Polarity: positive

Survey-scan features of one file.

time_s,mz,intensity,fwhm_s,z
177,645.323,6.5e3,3,3
177,693.641,5.9e3,2,3
177,709.842,5.3e3,2,2
177,629.822,4.9e3,2,2
177,657.968,3.6e3,2,3
177,493.727,3.3e3,2,-
177,171.112,3.3e3,3,-
177,441.266,1.4e4,2,2
177,412.888,1.0e4,2,3
177,618.832,8.6e3,2,2
177,661.316,8.2e3,2,2
177,671.810,6.6e3,2,2
177,579.922,6.4e3,2,3
177,602.528,6.2e3,2,-
177,343.538,5.9e3,2,3
177,602.329,4.4e3,3,-
177,435.194,4.2e3,3,-
177,753.151,3.9e3,3,-
177,698.328,3.9e3,4,-
177,434.722,3.5e3,3,-
177,602.928,3.4e3,2,-
177,502.273,3.3e3,3,-
177,633.329,3.2e3,2,2
177,721.046,3.2e3,2,-
177,310.168,3.1e3,2,-
177,537.801,1.9e4,2,2
177,433.965,1.4e4,3,2
177,434.220,1.4e4,2,-
177,648.336,7.8e3,2,3
177,602.730,6.2e3,2,-
177,231.904,6.0e3,5,-
177,503.762,4.1e3,2,2
177,602.321,4.1e3,4,-
177,435.441,3.2e3,2,-
178,422.553,5.9e3,2,3
178,755.990,4.4e3,2,-
178,244.181,1.8e4,1,2
178,529.817,9.7e3,1,-
178,235.175,8.7e3,2,-
178,358.272,7.4e3,2,-
178,567.248,6.8e3,2,2
178,526.516,3.0e3,2,-
178,567.003,5.8e3,2,2
178,322.718,3.9e3,2,-
178,575.808,3.5e3,3,2
178,760.895,1.9e4,1,2
178,609.521,1.7e4,2,-
178,564.355,1.4e4,2,-
178,616.908,9.7e3,2,-
178,616.707,9.6e3,2,-
178,569.311,8.9e3,2,-
178,609.723,8.5e3,2,-
178,770.624,7.7e3,2,2
178,770.878,6.8e3,3,-
178,617.113,6.3e3,2,-
178,762.139,4.7e3,3,-
178,770.375,4.3e3,2,-
178,514.092,3.9e3,2,-
178,442.759,3.8e3,3,2
178,617.304,3.8e3,2,-
178,461.741,3.4e3,1,-
179,608.925,1.5e4,3,-
179,497.260,9.9e3,2,2
179,705.846,9.3e3,1,-
179,566.996,5.9e3,2,3
179,884.518,4.0e3,2,-
179,442.766,4.0e3,3,2
179,508.779,3.8e3,3,-
179,707.366,3.7e3,2,-
179,473.484,3.2e3,2,-
179,628.083,1.4e4,2,2
179,375.576,1.1e4,2,-
179,637.822,7.4e3,2,-
179,622.836,7.2e3,2,2
179,837.104,6.5e3,2,3
179,652.689,6.1e3,2,3
179,638.070,6.1e3,2,-
179,631.939,5.7e3,2,3
179,425.497,5.6e3,2,2
179,955.397,5.5e3,4,2
179,425.748,5.4e3,2,-
179,574.806,5.3e3,2,-
179,375.778,4.9e3,2,-
179,454.732,4.2e3,2,2
179,947.406,4.0e3,2,2
179,707.123,4.0e3,2,-
179,510.259,3.2e3,2,-
179,830.113,3.0e3,2,3
179,469.468,1.7e4,2,-
179,578.289,1.7e4,2,3
179,464.972,1.5e4,2,2
179,478.454,1.5e4,2,-
179,478.205,1.4e4,2,2
179,637.267,1.3e4,2,3
179,464.723,1.2e4,3,2
179,623.094,1.1e4,2,2
179,936.420,9.2e3,2,1
179,622.847,8.0e3,2,-
179,628.831,6.6e3,2,-
179,928.441,6.5e3,2,2
